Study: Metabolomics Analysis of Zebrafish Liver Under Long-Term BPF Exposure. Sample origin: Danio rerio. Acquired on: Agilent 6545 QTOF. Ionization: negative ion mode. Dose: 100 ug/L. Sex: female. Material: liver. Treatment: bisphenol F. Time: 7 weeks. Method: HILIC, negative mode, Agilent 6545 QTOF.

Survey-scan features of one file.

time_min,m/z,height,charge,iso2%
0.61,89.0,5.2e2,-,-
0.64,116.9,1.4e3,-,-
0.66,249.0,5.5e4,-,-
0.66,169.1,7.9e2,-,-
0.73,115.1,5.9e2,-,-
0.73,272.9,5.3e2,-,-
0.76,166.1,2.6e3,-,-
0.76,173.0,1.8e3,-,-
0.78,95.0,1.1e4,-,-
0.78,250.0,9.0e2,-,-
0.78,104.0,7.7e2,-,-
0.78,84.0,7.3e2,-,-
0.81,83.0,6.6e2,-,-
0.81,208.9,6.0e2,-,-
0.81,143.1,5.4e2,-,-
0.81,258.9,4.8e2,-,-
0.84,171.0,6.4e2,-,-
0.89,865.5,4.5e4,1,12
0.89,509.3,4.0e4,1,4
0.89,489.3,2.4e3,1,-
0.89,337.2,8.6e2,-,-
0.89,507.3,7.5e2,-,-
0.89,465.3,4.8e2,-,-
0.91,339.2,1.8e4,1,4
0.91,473.3,9.8e3,1,-
0.91,265.1,4.4e3,1,-
0.91,747.5,2.8e3,1,-
0.91,773.5,2.6e3,1,-
0.91,535.3,8.5e2,-,-
0.91,771.5,7.5e2,-,-
0.91,427.0,6.0e2,-,-
0.91,279.2,6.0e2,-,-
0.91,745.5,5.6e2,-,-
0.91,841.5,5.6e2,-,-
0.91,353.2,5.0e2,-,-
0.92,311.2,3.5e4,1,3
0.92,325.2,2.9e4,1,3
0.92,297.2,1.0e4,1,4
0.92,321.2,5.5e3,1,9
0.92,719.5,1.3e3,1,-
0.92,590.4,1.2e3,-,-
0.92,315.1,1.1e3,-,-
0.92,591.4,8.4e2,-,-
0.92,383.4,7.1e2,-,-
0.92,434.2,7.1e2,-,-
0.92,381.3,5.3e2,-,-
0.92,369.3,4.0e2,-,-
0.94,283.3,2.2e5,1,1
0.94,605.4,7.7e3,1,7
0.94,229.1,2.1e3,-,-
0.94,362.2,1.3e3,1,-
0.94,337.3,1.2e3,-,-
0.94,269.2,9.2e2,-,-
0.94,357.3,8.7e2,-,-
0.94,355.2,8.1e2,-,-
0.94,408.2,6.2e2,-,-
0.94,373.2,4.0e2,-,-
0.94,388.2,3.9e2,-,-
0.96,327.2,1.7e5,1,12
0.96,281.3,1.4e5,1,-
0.96,883.5,7.4e4,1,-
0.96,881.5,5.5e4,1,-
0.96,301.2,4.1e4,1,20
0.96,834.5,2.9e4,1,13
0.96,806.5,1.5e4,1,23
0.96,309.3,3.2e3,-,-
0.96,305.2,3.0e3,1,-
0.96,307.3,2.6e3,1,-
0.96,909.6,2.2e3,1,-
0.96,454.2,2.1e3,1,-
0.96,907.5,1.9e3,1,-
0.96,331.3,1.8e3,1,-
0.96,832.5,1.4e3,1,-
0.96,905.5,1.3e3,1,-
0.96,869.5,9.3e2,1,-
0.96,267.2,9.1e2,-,-
0.96,355.3,8.8e2,-,-
0.96,820.5,7.0e2,-,-
0.96,903.5,6.9e2,1,-
0.96,271.2,5.9e2,-,-
0.96,349.3,5.4e2,-,-
0.97,255.2,4.2e5,1,1
0.97,279.2,8.2e4,1,-
0.97,855.5,1.1e4,1,-
0.97,253.2,6.6e3,1,-
0.97,857.5,6.2e3,1,21
0.97,879.5,5.6e3,1,-
0.97,277.2,3.7e3,1,-
0.97,241.2,1.2e3,-,-
0.97,297.2,1.0e3,-,-
0.97,305.2,9.6e2,-,-
0.97,275.2,8.6e2,-,-
0.97,309.2,7.9e2,-,-
0.97,555.3,6.5e2,-,-
0.97,299.3,6.3e2,-,-
0.97,125.9,4.8e2,-,-
0.97,251.2,4.8e2,-,-
0.97,621.4,4.3e2,-,-
0.97,325.2,4.1e2,-,-
0.99,227.2,3.2e3,1,-
0.99,654.3,1.6e3,-,-
0.99,269.1,1.4e3,1,-
0.99,513.3,1.0e3,-,-
0.99,483.3,5.0e2,-,-
1.01,515.3,1.0e5,1,4
1.01,293.2,7.3e4,1,1
1.01,429.4,1.3e4,1,4
1.01,697.3,6.4e3,1,-
1.01,309.2,4.6e3,1,-
1.01,312.3,1.1e3,-,-
1.01,248.1,9.5e2,-,-
1.01,236.1,8.8e2,-,-
1.01,683.5,6.0e2,-,-
1.01,681.3,5.5e2,-,-
1.01,221.2,5.1e2,-,-
1.01,143.1,4.9e2,-,-
1.01,266.6,4.6e2,-,-
1.01,445.4,4.4e2,-,-
1.02,790.5,2.1e4,1,-
1.02,536.5,1.2e3,1,-
1.02,199.2,1.1e3,-,-
1.02,501.3,4.9e2,-,-
1.02,376.1,4.2e2,-,-
1.04,762.5,3.2e4,1,-
1.04,764.5,1.4e4,1,14
1.04,788.5,7.5e3,1,-
1.04,736.5,4.7e3,1,23
1.04,786.5,3.8e3,1,-
1.04,746.5,1.7e3,-,-
1.04,760.5,8.9e2,1,-
1.04,776.5,8.3e2,1,-
1.04,849.6,8.0e2,-,-
1.04,814.5,7.1e2,1,-
1.04,336.3,6.5e2,-,-
1.04,205.2,4.4e2,-,-
1.06,912.5,2.2e3,1,-
1.06,938.6,1.3e3,1,-
1.06,239.1,1.1e3,-,-
1.06,920.6,1.1e3,1,-
1.06,940.6,9.7e2,1,-
1.06,716.5,7.7e2,-,-
1.06,248.1,5.4e2,-,-
1.06,742.5,3.9e2,-,-
1.07,866.6,2.9e5,1,18
1.07,892.6,3.6e4,1,-
1.07,894.6,2.0e4,1,13
1.07,890.6,1.7e4,1,-
1.07,850.6,1.6e4,1,-
1.07,864.5,6.3e3,1,-
1.07,848.6,4.0e3,1,-
1.07,824.5,2.0e3,1,-
1.07,880.6,1.7e3,1,-
1.07,878.6,1.6e3,1,-
1.07,914.6,1.3e3,1,-
1.07,916.6,1.1e3,1,-
1.07,874.6,1.1e3,1,-
1.07,918.6,9.0e2,1,-
1.07,830.6,8.7e2,1,-
1.07,888.5,7.9e2,1,-
1.07,838.5,4.5e2,-,-
1.07,336.3,4.2e2,-,-
1.09,820.6,1.1e5,1,6
1.09,840.5,2.7e4,1,-
1.09,818.6,2.6e4,1,-
1.09,844.6,1.2e4,1,-
1.09,157.1,1.1e4,1,-
1.09,846.6,9.4e3,1,7
1.09,842.6,8.9e3,1,-
1.09,804.6,6.5e3,1,17
1.09,171.1,5.7e3,1,-
1.09,876.6,2.1e3,1,-
1.09,816.5,2.0e3,1,-
1.09,802.6,1.6e3,1,-
1.09,794.6,1.2e3,1,-
1.09,826.6,1.0e3,1,-
1.09,545.3,9.5e2,1,-
1.09,828.6,9.1e2,1,-
1.09,834.6,8.5e2,1,-
1.09,832.6,6.3e2,-,-
1.09,832.6,5.3e2,-,-
1.12,165.0,1.5e3,-,-
1.14,531.3,9.9e5,1,6
1.14,529.3,2.9e3,1,-
1.14,143.1,2.4e3,-,-
1.14,183.0,6.4e2,-,-
1.14,481.2,4.1e2,-,-
1.16,113.0,1.7e4,-,-
1.16,498.3,4.1e3,1,-
1.17,69.0,2.8e3,-,-
1.17,220.1,2.5e3,-,-
1.19,185.0,3.5e3,-,-
1.19,182.0,4.2e2,-,-
1.21,763.6,3.4e3,1,15
1.21,129.1,9.9e2,-,-
1.21,333.1,4.0e2,-,-
1.22,129.1,2.3e3,-,-
1.22,568.3,7.1e2,-,-
1.24,617.3,1.8e3,-,-
1.24,599.3,1.6e3,-,-
1.24,568.3,1.2e3,1,-
1.24,619.3,1.2e3,-,-
1.24,447.3,4.0e2,-,-
1.26,584.4,2.9e4,1,-
1.26,628.3,1.8e4,1,14
1.26,480.3,1.3e4,1,-
1.26,524.3,5.9e3,1,11
1.26,114.9,2.0e3,-,-
1.26,597.3,1.5e3,-,-
1.26,610.4,1.4e3,-,-
1.26,612.3,1.2e3,-,-
1.26,115.1,1.2e3,-,-
1.26,237.1,1.1e3,-,-
1.26,608.4,9.4e2,-,-
1.26,437.3,7.0e2,-,-
1.26,352.3,6.5e2,-,-
1.26,496.3,5.2e2,-,-
1.27,556.3,2.6e5,1,2
1.27,582.3,4.6e4,1,-
1.27,580.3,1.6e4,1,-
1.27,540.3,1.5e4,1,-
1.27,452.3,8.2e3,-,-
1.27,409.2,5.0e3,-,-
1.27,242.0,3.6e3,-,-
1.27,478.3,3.0e3,-,-
1.27,566.3,2.8e3,1,-
1.27,602.3,2.7e3,-,-
1.27,570.3,2.1e3,1,-
1.27,547.3,1.9e3,1,-
1.27,435.2,1.4e3,-,-
1.27,476.3,1.0e3,-,-
1.27,213.0,8.2e2,-,-
1.29,91.0,1.6e4,1,3
1.29,514.3,7.0e3,-,-
1.29,103.0,4.9e3,-,-
1.29,134.0,1.6e3,-,-
1.29,228.0,1.3e3,-,-
1.29,101.1,1.3e3,-,-
1.29,123.9,9.9e2,-,-
1.29,75.0,9.2e2,-,-
1.29,238.1,8.7e2,-,-
1.29,87.0,6.3e2,-,-
1.31,125.9,8.5e2,-,-
1.32,84.0,1.8e3,-,-
1.32,105.9,6.2e2,-,-
1.32,89.0,4.7e2,-,-
1.32,173.0,4.3e2,-,-
1.32,296.1,3.9e2,-,-
1.34,169.1,9.6e2,-,-
1.34,215.1,5.6e2,-,-
1.36,560.9,8.2e2,-,-
1.36,214.0,5.2e2,-,-
1.36,184.1,4.5e2,-,-
1.37,705.3,1.8e3,1,22
1.37,295.0,6.6e2,-,-
1.39,173.0,1.3e3,-,-
1.41,208.9,4.3e2,-,-
1.42,339.9,1.7e3,-,-
1.44,337.9,4.5e3,-,-
1.55,194.9,1.4e3,1,-
1.55,75.0,4.7e2,-,-
1.67,136.0,7.5e2,-,-
1.69,883.5,4.9e2,-,-
1.70,868.6,9.9e2,1,-
1.70,339.2,5.9e2,-,-
1.70,213.1,5.6e2,-,-
1.70,117.9,5.0e2,-,-
1.70,764.5,4.9e2,-,-
1.70,850.6,4.7e2,1,-
1.70,844.6,4.5e2,-,-
1.70,848.6,3.9e2,-,-
1.72,866.5,4.1e3,-,-
1.72,820.6,3.1e3,1,12
1.72,311.2,1.7e3,1,-
1.72,183.0,1.4e3,-,-
1.72,818.5,8.0e2,1,-
1.72,840.5,6.5e2,1,-
1.72,199.0,6.1e2,-,-
1.72,256.1,5.0e2,-,-
1.72,846.6,4.8e2,-,-
1.72,804.6,3.9e2,-,-
1.74,531.3,1.6e4,1,6
1.74,242.0,1.8e3,-,-
1.74,134.0,8.0e2,-,-
1.74,790.5,7.3e2,1,-
1.74,258.9,5.9e2,-,-
1.74,167.1,5.4e2,-,-
1.74,834.5,4.1e2,-,-
1.75,116.9,3.5e3,-,-
1.75,892.6,7.6e2,1,-
1.75,762.5,7.5e2,1,-
1.75,293.2,7.3e2,-,-
1.75,297.2,6.8e2,-,-
1.75,87.0,5.0e2,-,-
1.77,249.0,1.2e5,1,-
1.77,228.0,3.1e3,-,-
1.77,113.0,2.1e3,-,-
1.77,325.2,1.2e3,1,-
1.77,238.1,5.8e2,-,-
1.79,166.1,7.9e3,-,-
1.79,114.9,4.8e3,-,-
1.79,238.1,8.0e2,-,-
1.79,763.6,6.8e2,-,-
1.79,157.1,4.9e2,-,-
1.80,237.1,2.3e3,1,20
1.80,497.2,7.9e2,-,-
1.80,97.0,7.9e2,-,-
1.80,248.1,5.7e2,-,-
1.80,150.0,3.9e2,-,-
1.82,584.4,6.5e3,1,-
1.82,628.3,2.4e3,-,-
1.82,333.1,7.4e2,-,-
1.82,241.1,6.6e2,-,-
1.82,381.1,4.5e2,-,-
1.84,556.3,1.2e5,1,2
1.84,514.3,3.0e4,1,-
1.84,480.3,1.2e4,-,-
1.84,582.3,1.0e4,1,-
1.84,452.3,1.0e4,-,-
1.84,540.3,8.0e3,-,-
1.84,547.3,7.2e3,1,-
1.84,599.3,5.6e3,-,-
1.84,580.3,4.8e3,-,-
1.84,617.3,4.8e3,-,-
1.84,524.3,4.1e3,-,-
1.84,409.2,3.0e3,-,-
1.84,129.0,2.6e3,-,-
1.84,498.3,1.6e3,-,-
1.84,568.3,1.4e3,-,-
1.84,99.0,8.8e2,-,-
1.84,466.3,5.3e2,-,-
1.85,121.0,2.3e4,-,-
1.85,316.3,4.6e3,-,-
1.85,121.0,4.3e3,-,-
1.85,117.1,3.9e3,-,-
1.85,571.3,2.1e3,-,-
1.85,496.3,1.1e3,-,-
1.85,75.0,8.2e2,-,-
1.87,91.0,1.2e4,-,-
1.87,134.0,6.4e3,-,-
1.87,81.0,6.6e2,-,-
1.87,101.0,5.9e2,-,-
1.89,134.0,2.3e3,-,-
1.89,280.1,1.1e3,-,-
1.89,465.3,6.9e2,-,-
1.89,143.1,6.2e2,-,-
1.89,165.0,4.9e2,-,-
1.90,89.0,8.4e2,-,-
1.90,77.0,7.3e2,-,-
1.94,177.0,7.2e2,-,-
1.94,203.0,4.7e2,-,-
1.95,234.1,1.1e3,-,-
1.95,556.4,8.4e2,-,-
1.97,145.0,7.9e3,1,-
1.97,127.0,1.2e3,-,-
1.99,87.0,8.6e2,-,-
2.02,171.0,5.4e2,-,-
2.04,272.9,4.0e2,-,-
2.05,498.3,1.6e3,-,-
2.07,330.1,2.3e3,1,-
2.07,111.0,1.8e3,-,-
2.07,85.0,5.9e2,-,-
2.09,258.9,4.6e2,-,-
2.10,336.9,5.1e2,-,-
2.10,175.0,4.6e2,-,-
2.12,83.0,1.7e3,-,-
2.12,103.0,1.4e3,-,-
2.12,115.1,7.3e2,-,-
2.14,194.9,1.5e3,-,-
2.17,210.0,8.6e2,-,-
2.18,185.0,1.8e3,-,-
2.18,87.0,5.5e2,-,-
2.20,103.0,2.5e3,-,-
2.20,73.0,5.5e2,-,-
2.22,111.0,3.2e3,-,-
2.22,85.0,8.0e2,-,-
2.23,100.0,5.7e2,-,-
2.23,154.9,4.3e2,-,-
2.25,208.9,5.1e2,-,-
2.25,163.0,4.7e2,-,-
2.27,169.1,6.2e2,-,-
2.30,173.0,1.8e3,-,-
2.33,97.0,5.3e2,-,-
2.35,328.1,4.7e2,-,-
2.37,143.1,5.6e2,-,-
2.38,195.0,1.5e3,-,-
2.38,579.1,4.8e2,-,-
2.40,104.0,1.8e3,-,-
2.42,405.1,3.3e3,1,-
2.47,115.1,5.8e2,-,-
2.50,468.1,8.4e2,-,-
2.50,150.0,4.0e2,-,-
2.52,147.0,1.2e3,-,-
2.52,273.1,7.1e2,-,-
2.52,339.9,6.4e2,-,-
2.57,236.0,1.1e3,-,-
2.63,92.0,6.8e2,-,-
2.65,187.0,6.3e2,-,-
2.65,101.1,5.0e2,-,-
2.68,143.1,5.4e2,-,-
2.70,221.0,2.8e3,-,-
